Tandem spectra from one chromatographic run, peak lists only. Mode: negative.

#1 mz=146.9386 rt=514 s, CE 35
61.988/100, 76.872/5, 97.959/5, 102.931/25, 102.937/6, 112.953/4

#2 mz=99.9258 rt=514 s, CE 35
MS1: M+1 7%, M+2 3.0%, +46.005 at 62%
52.042/25, 60.985/27, 99.925/100

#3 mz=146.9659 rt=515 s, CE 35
50.020/5, 51.898/4, 61.988/100, 102.931/30

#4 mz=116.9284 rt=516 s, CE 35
99.925/100, 100.925/6, 116.928/90

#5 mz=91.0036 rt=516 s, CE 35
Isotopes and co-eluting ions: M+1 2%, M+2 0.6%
72.785/100, 86.734/81

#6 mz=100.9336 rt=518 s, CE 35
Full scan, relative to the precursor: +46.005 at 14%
58.778/100, 59.975/76, 62.479/78, 63.295/80, 69.223/79, 93.534/76

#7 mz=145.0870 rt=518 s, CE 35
99.081/5, 99.925/10, 100.933/100, 115.920/4, 116.928/4, 145.086/4

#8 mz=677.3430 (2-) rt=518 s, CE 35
99.056/11, 141.066/23, 145.097/18, 189.069/90, 542.276/18, 551.281/18, 573.294/21, 646.320/14, 668.333/100, 677.338/76

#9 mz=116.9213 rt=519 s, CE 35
99.925/100, 100.925/6

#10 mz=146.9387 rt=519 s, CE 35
61.893/6, 61.988/100, 102.931/28, 102.937/6, 102.948/7

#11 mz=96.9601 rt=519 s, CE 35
55.948/3, 78.958/70, 79.079/2, 79.957/29, 96.960/100

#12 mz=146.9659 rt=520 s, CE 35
61.988/100, 100.933/5, 102.931/26, 102.937/8, 102.948/6

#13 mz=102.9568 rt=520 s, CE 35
59.866/79, 64.760/100, 71.344/88, 78.701/77, 80.385/73, 80.877/75, 82.643/83, 86.856/99, 91.073/77, 91.419/85

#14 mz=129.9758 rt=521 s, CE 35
61.988/100, 81.097/8, 88.040/19, 91.026/8

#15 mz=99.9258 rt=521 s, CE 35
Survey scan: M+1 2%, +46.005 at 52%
51.169/19, 52.119/17, 53.016/17, 54.446/21, 57.542/22, 57.700/19, 63.576/20, 72.884/18, 99.925/100

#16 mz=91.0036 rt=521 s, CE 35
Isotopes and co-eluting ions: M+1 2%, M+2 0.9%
50.538/89, 50.542/76, 64.266/85, 67.451/97, 69.170/87, 69.562/94, 77.826/100

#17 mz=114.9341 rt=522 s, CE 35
73.051/7, 86.908/8, 97.931/100, 114.933/90

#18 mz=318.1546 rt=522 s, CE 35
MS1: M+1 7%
120.081/20, 121.084/19, 124.076/16, 125.079/8, 148.076/10, 149.079/15, 193.074/8, 194.076/14, 221.842/11, 318.153/100

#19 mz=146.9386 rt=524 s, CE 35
61.988/100, 100.933/7, 102.931/24, 102.937/11, 102.948/6

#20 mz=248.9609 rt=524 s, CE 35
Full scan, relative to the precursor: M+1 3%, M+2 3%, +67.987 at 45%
69.916/4, 80.000/3, 92.919/10, 96.091/3, 102.078/3, 112.985/100, 136.909/11, 152.857/3, 227.158/3, 240.857/3

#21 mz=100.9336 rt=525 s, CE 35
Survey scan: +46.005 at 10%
50.884/76, 58.752/65, 60.962/62, 72.050/62, 72.743/59, 91.733/66, 100.933/100

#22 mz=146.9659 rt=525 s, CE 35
50.050/4, 61.988/100, 100.925/4, 100.933/8, 102.931/31, 102.937/10, 124.858/5, 137.175/5, 146.965/5

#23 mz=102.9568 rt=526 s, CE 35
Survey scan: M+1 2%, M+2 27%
58.132/100, 63.806/82, 64.388/75, 68.561/78, 71.294/78, 82.263/78, 93.018/78, 93.249/83

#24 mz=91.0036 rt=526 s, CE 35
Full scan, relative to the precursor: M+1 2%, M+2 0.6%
83.155/100

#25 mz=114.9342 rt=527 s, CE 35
78.916/7, 97.931/100, 105.925/7, 114.933/85

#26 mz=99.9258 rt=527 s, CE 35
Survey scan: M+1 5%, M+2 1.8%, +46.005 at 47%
56.240/21, 66.538/23, 68.258/17, 70.219/21, 78.980/24, 99.925/100

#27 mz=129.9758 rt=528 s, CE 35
61.988/100, 88.040/14, 97.931/13

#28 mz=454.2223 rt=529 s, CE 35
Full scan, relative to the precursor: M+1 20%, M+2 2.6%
151.016/51, 181.026/100

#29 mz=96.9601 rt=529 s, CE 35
59.066/3, 78.958/96, 79.957/39, 96.959/100

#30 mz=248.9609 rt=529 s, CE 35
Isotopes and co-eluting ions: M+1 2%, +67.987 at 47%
92.919/7, 112.985/100, 136.909/7, 171.076/4

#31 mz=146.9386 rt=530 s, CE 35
58.992/5, 61.988/100, 67.028/4, 82.049/5, 100.933/7, 102.931/34, 102.937/9, 120.837/5

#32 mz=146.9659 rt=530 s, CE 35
61.988/100, 67.020/4, 90.876/4, 100.933/5, 102.931/17, 102.937/7, 118.969/4

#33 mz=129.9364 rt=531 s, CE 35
61.988/100, 64.027/10, 88.040/13

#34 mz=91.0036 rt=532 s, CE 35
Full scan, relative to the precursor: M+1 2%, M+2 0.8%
70.159/89, 88.268/100

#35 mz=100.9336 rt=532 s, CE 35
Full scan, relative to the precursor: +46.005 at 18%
50.786/55, 62.806/55, 72.488/50, 73.667/56, 100.933/100

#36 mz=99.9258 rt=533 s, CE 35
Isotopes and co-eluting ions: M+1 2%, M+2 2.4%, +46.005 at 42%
50.396/15, 53.910/18, 69.122/18, 87.140/18, 96.025/17, 99.925/100

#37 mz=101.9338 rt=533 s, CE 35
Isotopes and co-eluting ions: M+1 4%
50.770/79, 52.464/79, 54.584/85, 54.738/89, 61.782/78, 63.980/90, 65.699/100, 70.961/89, 88.390/83, 93.851/89

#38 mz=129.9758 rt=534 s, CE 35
52.998/8, 53.963/8, 61.988/100, 88.040/13

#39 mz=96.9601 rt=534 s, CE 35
54.942/3, 78.958/75, 79.957/30, 96.959/100

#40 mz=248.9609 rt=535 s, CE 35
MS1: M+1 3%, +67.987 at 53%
92.919/16, 112.985/100, 136.909/17, 180.899/4

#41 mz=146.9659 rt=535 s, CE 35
61.988/100, 70.097/4, 102.931/21, 102.937/6, 102.948/8, 124.074/4, 128.948/4, 130.010/4, 146.965/5

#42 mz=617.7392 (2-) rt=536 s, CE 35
127.050/10, 164.071/7, 173.465/16, 184.072/9, 265.130/33, 283.140/31, 397.182/8, 608.729/25, 609.228/7, 617.734/100

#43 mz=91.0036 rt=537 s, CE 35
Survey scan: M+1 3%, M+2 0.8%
54.392/96, 67.286/99, 74.412/98, 81.958/100, 83.189/87

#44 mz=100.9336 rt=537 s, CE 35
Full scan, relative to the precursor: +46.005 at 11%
56.862/100, 57.361/97, 80.505/86, 80.633/86, 100.933/90

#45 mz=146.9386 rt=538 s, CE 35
57.984/4, 61.988/100, 73.067/5, 87.007/4, 100.925/6, 102.931/29, 102.937/11

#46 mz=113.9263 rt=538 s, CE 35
76.827/14, 81.298/13, 83.001/13, 97.931/100, 98.763/15, 113.926/96

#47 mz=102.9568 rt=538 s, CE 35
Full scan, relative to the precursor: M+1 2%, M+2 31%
57.533/98, 57.906/100, 60.796/87, 68.063/96, 76.793/88, 77.637/94, 99.192/90

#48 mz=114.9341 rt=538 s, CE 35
63.457/7, 73.504/8, 93.383/7, 97.931/100, 114.933/96

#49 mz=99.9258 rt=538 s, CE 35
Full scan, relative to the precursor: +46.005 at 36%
52.008/19, 52.751/26, 72.554/21, 80.773/20, 99.925/100

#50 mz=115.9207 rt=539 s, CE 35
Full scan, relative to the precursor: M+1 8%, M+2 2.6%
99.925/100, 115.920/92

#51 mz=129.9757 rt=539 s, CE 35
53.025/7, 61.988/100, 62.903/9, 78.942/8, 88.040/14, 97.931/12, 100.000/9, 123.829/7, 125.064/7, 127.833/8

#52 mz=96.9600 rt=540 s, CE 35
55.832/4, 56.801/3, 78.958/98, 79.957/35, 85.142/4, 90.565/4, 93.700/3, 94.604/3, 96.959/100

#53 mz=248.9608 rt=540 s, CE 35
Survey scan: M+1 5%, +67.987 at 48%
92.919/12, 112.985/100, 136.909/11

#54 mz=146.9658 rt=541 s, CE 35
61.988/100, 86.949/4, 89.023/5, 100.925/5, 100.933/6, 102.931/30, 102.937/11, 137.152/5

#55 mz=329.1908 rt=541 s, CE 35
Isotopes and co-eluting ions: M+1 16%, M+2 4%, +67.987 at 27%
86.949/9, 94.894/6, 100.933/13, 102.933/100, 146.922/46, 161.896/6, 192.928/18, 247.731/7, 270.010/27, 329.189/36

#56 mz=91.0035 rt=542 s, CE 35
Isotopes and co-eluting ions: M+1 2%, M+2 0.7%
55.065/77, 56.938/82, 58.986/100

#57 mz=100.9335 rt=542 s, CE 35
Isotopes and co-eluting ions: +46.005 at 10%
64.862/80, 72.895/100, 90.245/89

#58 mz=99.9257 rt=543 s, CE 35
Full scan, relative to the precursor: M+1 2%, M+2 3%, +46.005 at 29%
51.858/25, 54.826/25, 65.353/25, 76.438/24, 76.644/23, 82.195/25, 86.442/27, 90.706/24, 90.769/28, 99.925/100

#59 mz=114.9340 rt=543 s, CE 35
52.472/11, 58.871/9, 73.130/8, 93.832/10, 97.931/84, 105.047/8, 106.231/8, 114.934/100

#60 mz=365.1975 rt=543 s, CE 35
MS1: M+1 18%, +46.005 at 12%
92.927/4, 183.011/14, 195.102/4, 297.152/100, 346.958/3, 347.185/7, 365.195/36

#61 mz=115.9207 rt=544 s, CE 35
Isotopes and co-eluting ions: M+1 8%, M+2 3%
99.925/100, 115.920/87

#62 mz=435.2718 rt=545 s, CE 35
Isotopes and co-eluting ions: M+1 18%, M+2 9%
61.988/100, 73.015/9, 78.958/26, 110.985/8, 112.154/7, 152.995/37, 170.148/9, 389.269/8, 389.468/8, 403.057/8

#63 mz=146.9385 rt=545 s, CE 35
61.988/100, 63.951/5, 80.971/6, 100.933/11, 102.931/32, 102.948/8, 112.068/5

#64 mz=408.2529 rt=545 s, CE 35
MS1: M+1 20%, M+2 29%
145.980/46, 268.166/52, 332.195/100, 392.257/51

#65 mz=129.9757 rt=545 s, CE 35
61.988/100, 81.868/9, 83.907/10, 88.040/10

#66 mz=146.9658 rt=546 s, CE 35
56.937/4, 58.049/4, 61.988/100, 80.072/5, 100.925/6, 102.931/28, 102.937/5, 146.965/5

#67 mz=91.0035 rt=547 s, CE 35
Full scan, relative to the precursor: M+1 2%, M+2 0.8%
66.016/97, 77.674/89, 80.672/83, 84.338/100, 86.571/83

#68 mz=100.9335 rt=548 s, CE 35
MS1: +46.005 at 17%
53.135/80, 55.854/86, 59.524/85, 60.198/100, 75.710/82

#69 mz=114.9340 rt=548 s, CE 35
59.029/10, 65.914/9, 97.931/100, 114.933/96

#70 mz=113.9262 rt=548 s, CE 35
58.746/13, 89.263/16, 97.931/100, 104.071/16, 109.830/14, 113.926/78

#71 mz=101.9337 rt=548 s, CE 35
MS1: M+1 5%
52.314/92, 52.629/100, 53.033/83, 55.698/94, 60.298/87, 67.186/95, 70.916/87, 92.751/78

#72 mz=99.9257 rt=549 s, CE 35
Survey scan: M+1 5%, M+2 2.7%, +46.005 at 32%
53.088/18, 55.465/17, 66.194/20, 95.883/24, 99.925/100

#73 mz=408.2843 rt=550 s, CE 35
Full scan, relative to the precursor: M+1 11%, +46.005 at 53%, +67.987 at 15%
100.933/1, 344.266/2, 362.275/2, 396.182/2, 408.282/100

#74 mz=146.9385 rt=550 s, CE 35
61.988/100, 88.073/5, 99.925/5, 100.933/8, 102.931/22, 102.937/8, 142.045/4, 142.060/4

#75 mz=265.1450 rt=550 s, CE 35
78.958/9, 96.959/95, 129.055/4, 203.143/6, 247.133/19, 265.146/100

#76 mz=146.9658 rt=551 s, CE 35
61.988/100, 64.985/4, 78.913/4, 100.925/7, 100.933/5, 102.931/33, 102.937/5, 102.948/4, 118.874/5

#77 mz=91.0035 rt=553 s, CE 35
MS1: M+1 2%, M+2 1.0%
50.848/89, 56.632/78, 62.459/85, 77.561/96, 79.366/100

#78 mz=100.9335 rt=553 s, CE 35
60.934/100, 62.150/94, 64.895/84, 69.786/80, 77.694/86

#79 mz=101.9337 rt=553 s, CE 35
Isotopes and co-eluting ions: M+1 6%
56.038/81, 59.004/93, 69.214/80, 70.339/93, 73.729/85, 77.189/86, 82.261/100, 90.411/80, 90.622/73, 95.643/84

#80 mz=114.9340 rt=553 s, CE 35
50.448/8, 53.292/8, 73.844/9, 75.436/8, 75.810/10, 76.813/8, 81.672/9, 85.965/8, 97.931/93, 114.933/100

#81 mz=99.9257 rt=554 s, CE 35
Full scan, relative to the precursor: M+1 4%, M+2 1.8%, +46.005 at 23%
51.767/18, 51.898/19, 54.647/19, 57.294/20, 70.574/21, 82.559/21, 83.261/19, 99.925/100

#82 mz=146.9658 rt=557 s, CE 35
56.071/4, 57.950/4, 61.988/100, 65.933/5, 67.099/5, 100.925/5, 100.933/6, 102.931/26, 102.937/7, 129.035/4

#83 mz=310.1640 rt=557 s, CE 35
181.159/19, 225.148/22, 242.175/67, 244.131/6, 246.146/5, 264.157/100

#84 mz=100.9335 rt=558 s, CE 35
50.831/83, 51.033/76, 70.788/75, 71.124/75, 78.106/98, 79.193/82, 84.183/80, 93.655/77, 95.261/100

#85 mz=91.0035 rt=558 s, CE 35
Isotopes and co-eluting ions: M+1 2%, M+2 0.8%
50.358/83, 55.639/100, 70.888/89, 80.949/93

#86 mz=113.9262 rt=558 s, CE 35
54.726/13, 55.940/14, 65.763/14, 77.708/14, 97.931/100, 113.926/93

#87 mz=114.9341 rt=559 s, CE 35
51.053/9, 60.925/11, 97.931/99, 114.933/100

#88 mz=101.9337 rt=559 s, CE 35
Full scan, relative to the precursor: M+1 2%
50.750/84, 53.410/87, 54.633/83, 58.141/82, 59.078/85, 60.759/84, 65.786/100, 74.416/86, 76.067/88, 98.387/88

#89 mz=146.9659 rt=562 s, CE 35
61.988/100, 70.918/6, 100.933/9, 102.931/20, 102.937/7

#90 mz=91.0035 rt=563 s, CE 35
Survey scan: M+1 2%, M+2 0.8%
50.699/97, 60.051/97, 64.327/93, 65.721/98, 65.826/86, 65.906/89, 74.341/84, 77.377/100

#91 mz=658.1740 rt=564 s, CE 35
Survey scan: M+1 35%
509.162/11, 524.185/7, 568.175/100, 600.165/4

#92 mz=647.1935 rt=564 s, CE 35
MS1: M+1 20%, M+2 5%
511.155/3, 512.160/15, 527.184/8, 570.169/6, 571.173/100, 603.164/4, 647.188/10

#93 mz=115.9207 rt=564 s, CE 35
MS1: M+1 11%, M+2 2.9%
99.925/100, 115.920/90

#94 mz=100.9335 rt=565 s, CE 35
50.451/49, 50.659/50, 64.161/53, 64.665/47, 66.522/47, 87.489/66, 94.202/48, 100.933/100

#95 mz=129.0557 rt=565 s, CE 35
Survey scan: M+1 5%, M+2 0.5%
97.931/10, 98.939/100, 113.926/4, 129.055/6

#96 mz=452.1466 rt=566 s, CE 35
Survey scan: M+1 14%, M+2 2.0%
99.925/6, 100.933/6, 116.928/11, 117.928/6, 398.112/5, 405.263/7, 406.266/100, 416.122/5, 434.133/4, 452.144/8

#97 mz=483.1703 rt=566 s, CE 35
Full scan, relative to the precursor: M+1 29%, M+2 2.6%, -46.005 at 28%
100.933/100, 130.943/53, 255.232/9

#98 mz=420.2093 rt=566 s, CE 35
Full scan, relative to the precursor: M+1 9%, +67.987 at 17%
356.191/6, 374.243/100

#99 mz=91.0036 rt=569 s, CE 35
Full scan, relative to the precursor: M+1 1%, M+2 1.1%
64.233/87, 78.997/93, 81.991/100

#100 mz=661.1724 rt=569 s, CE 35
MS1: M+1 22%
512.160/11, 527.183/6, 570.170/6, 571.173/100, 603.162/3

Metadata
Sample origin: Homo sapiens
Acquired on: Thermo Fusion Tribrid Orbitrap
Study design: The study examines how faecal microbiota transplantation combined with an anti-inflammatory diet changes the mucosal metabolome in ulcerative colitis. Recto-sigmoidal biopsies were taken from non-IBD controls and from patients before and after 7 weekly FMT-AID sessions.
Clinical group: ulcerative colitis
Treatment: before FMT-AID
Material: colon biopsy
Sample: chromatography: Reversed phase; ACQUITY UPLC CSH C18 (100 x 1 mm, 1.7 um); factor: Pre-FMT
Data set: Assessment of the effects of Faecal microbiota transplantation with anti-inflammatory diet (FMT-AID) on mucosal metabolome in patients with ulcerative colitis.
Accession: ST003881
